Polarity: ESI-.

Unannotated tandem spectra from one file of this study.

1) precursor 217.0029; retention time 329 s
	217.003 (91)
	174.993 (55)
	59.014 (100)

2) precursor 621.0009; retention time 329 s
	531.221 (13)
	456.995 (5)
	456.911 (5)
	374.992 (100)
	217.003 (94)
	187.007 (10)
	141.017 (5)
	59.014 (5)

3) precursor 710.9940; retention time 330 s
	546.988 (6)
	464.985 (26)
	382.982 (68)
	340.994 (5)
	300.979 (100)
	258.992 (7)
	218.976 (40)
	217.003 (7)
	176.988 (23)
	141.017 (15)
	136.973 (17)
	116.973 (7)
	59.014 (11)

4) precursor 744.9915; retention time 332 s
	498.983 (31)
	416.981 (25)
	334.977 (100)
	281.248 (14)
	255.233 (5)
	176.988 (13)
	141.017 (10)
	116.973 (6)
	59.014 (5)

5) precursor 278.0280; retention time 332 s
	278.029 (18)
	268.768 (7)
	250.259 (8)
	196.935 (8)
	195.941 (12)
	194.928 (11)
	193.051 (100)
	190.187 (9)
	177.929 (10)
	88.913 (8)
	61.988 (79)

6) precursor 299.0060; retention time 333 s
	282.995 (16)
	217.003 (100)
	174.993 (12)
	59.014 (18)

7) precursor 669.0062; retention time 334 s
	505.000 (7)
	422.997 (47)
	340.994 (100)
	258.991 (88)
	217.003 (14)
	176.988 (93)
	141.017 (8)
	116.973 (6)
	59.014 (8)

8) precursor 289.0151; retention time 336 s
	207.012 (100)

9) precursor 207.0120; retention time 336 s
	207.012 (100)
	143.050 (3)

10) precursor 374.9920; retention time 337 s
	374.993 (12)
	217.003 (100)
	174.993 (11)
	59.014 (15)

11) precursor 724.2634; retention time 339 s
	724.262 (100)
	662.764 (9)
	526.097 (7)
	478.142 (28)
	410.882 (6)
	405.063 (7)
	396.138 (20)
	348.068 (6)
	332.197 (7)
	332.069 (6)
	331.192 (6)
	317.690 (6)
	222.094 (6)
	210.992 (6)
	177.908 (5)
	168.090 (5)
	141.017 (34)
	140.012 (7)
	116.972 (10)
	92.104 (5)
	78.959 (31)
	73.927 (6)
	63.915 (6)
	59.014 (20)
	51.949 (6)
	50.030 (5)

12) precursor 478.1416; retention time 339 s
	478.142 (17)
	396.139 (100)
	75.009 (9)

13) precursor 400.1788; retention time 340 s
	400.180 (100)
	335.897 (16)
	236.970 (14)
	208.913 (18)
	189.914 (16)
	152.944 (43)
	142.160 (16)
	59.014 (23)

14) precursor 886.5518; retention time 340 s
	886.551 (80)
	880.740 (22)
	809.112 (26)
	586.177 (21)
	558.913 (28)
	476.906 (32)
	456.342 (22)
	436.035 (19)
	394.907 (31)
	387.788 (22)
	334.977 (25)
	312.907 (29)
	304.237 (41)
	303.234 (39)
	284.268 (28)
	283.264 (38)
	241.012 (57)
	210.017 (20)
	162.797 (19)
	144.959 (22)
	141.017 (100)
	116.973 (54)
	102.041 (21)
	91.863 (21)
	61.988 (40)
	59.014 (77)

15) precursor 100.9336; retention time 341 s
	100.934 (100)
	73.030 (1)
	57.035 (1)

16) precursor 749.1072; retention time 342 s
	643.923 (12)
	635.239 (10)
	592.391 (11)
	585.099 (13)
	548.071 (13)
	525.080 (26)
	503.098 (52)
	403.045 (20)
	401.088 (30)
	361.059 (35)
	340.994 (36)
	339.092 (26)
	338.968 (17)
	321.044 (24)
	319.085 (19)
	279.055 (21)
	258.991 (42)
	176.988 (100)
	141.017 (30)
	116.973 (14)
	109.110 (11)
	59.014 (29)
	54.081 (9)

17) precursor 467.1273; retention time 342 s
	385.169 (6)
	303.122 (100)
	243.100 (5)
	221.118 (9)
	220.996 (13)
	177.129 (70)
	141.017 (25)
	59.014 (14)

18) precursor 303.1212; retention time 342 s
	303.122 (30)
	221.118 (9)
	177.129 (100)

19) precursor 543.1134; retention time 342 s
	461.112 (21)
	401.090 (10)
	379.108 (100)
	361.058 (9)
	319.086 (35)
	279.055 (95)
	217.003 (69)
	181.054 (4)
	177.129 (4)
	174.993 (4)
	96.993 (5)
	59.014 (8)

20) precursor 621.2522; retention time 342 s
	539.251 (13)
	531.221 (100)
	501.209 (7)
	457.184 (5)
	374.993 (79)
	217.003 (73)
	59.025 (4)
	59.014 (6)

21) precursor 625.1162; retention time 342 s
	543.219 (5)
	540.251 (5)
	461.484 (5)
	461.111 (37)
	424.461 (4)
	401.089 (16)
	379.107 (100)
	361.058 (13)
	319.086 (39)
	299.006 (13)
	296.958 (5)
	296.935 (10)
	294.962 (5)
	279.055 (58)
	217.003 (80)
	204.757 (4)
	141.017 (8)
	131.075 (4)
	59.014 (5)

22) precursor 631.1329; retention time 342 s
	614.681 (6)
	476.078 (6)
	467.128 (6)
	415.773 (5)
	415.738 (6)
	391.972 (5)
	387.199 (7)
	385.124 (17)
	303.121 (100)
	288.105 (6)
	220.996 (8)
	177.129 (29)
	170.887 (6)
	144.838 (5)
	141.017 (68)
	116.973 (7)
	85.087 (5)
	59.014 (15)

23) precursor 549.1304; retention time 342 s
	385.125 (7)
	303.121 (100)
	221.118 (8)
	220.996 (9)
	177.129 (41)
	141.017 (45)
	59.014 (13)

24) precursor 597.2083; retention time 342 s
	597.208 (60)
	543.221 (4)
	539.249 (100)
	531.221 (89)
	501.211 (9)
	457.185 (5)
	432.940 (17)
	390.930 (6)
	374.990 (6)
	368.948 (13)
	350.937 (31)
	334.977 (10)
	308.927 (11)
	217.003 (7)
	192.959 (10)
	141.017 (6)
	59.917 (5)
	59.025 (4)

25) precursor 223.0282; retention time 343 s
	223.028 (100)
	149.009 (1)
	141.017 (5)
	74.991 (1)
	59.014 (6)

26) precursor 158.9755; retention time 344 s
	158.976 (8)
	115.921 (7)
	100.934 (100)
	59.014 (24)

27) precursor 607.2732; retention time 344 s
	607.273 (24)
	547.251 (5)
	525.270 (100)
	113.024 (6)
	75.009 (4)

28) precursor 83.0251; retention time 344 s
	83.025 (100)
	68.002 (1)

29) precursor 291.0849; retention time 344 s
	291.085 (11)
	209.082 (100)
	59.014 (5)

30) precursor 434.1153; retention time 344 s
	434.116 (18)
	352.113 (100)
	308.123 (28)
	251.065 (12)
	210.054 (7)
	152.996 (6)
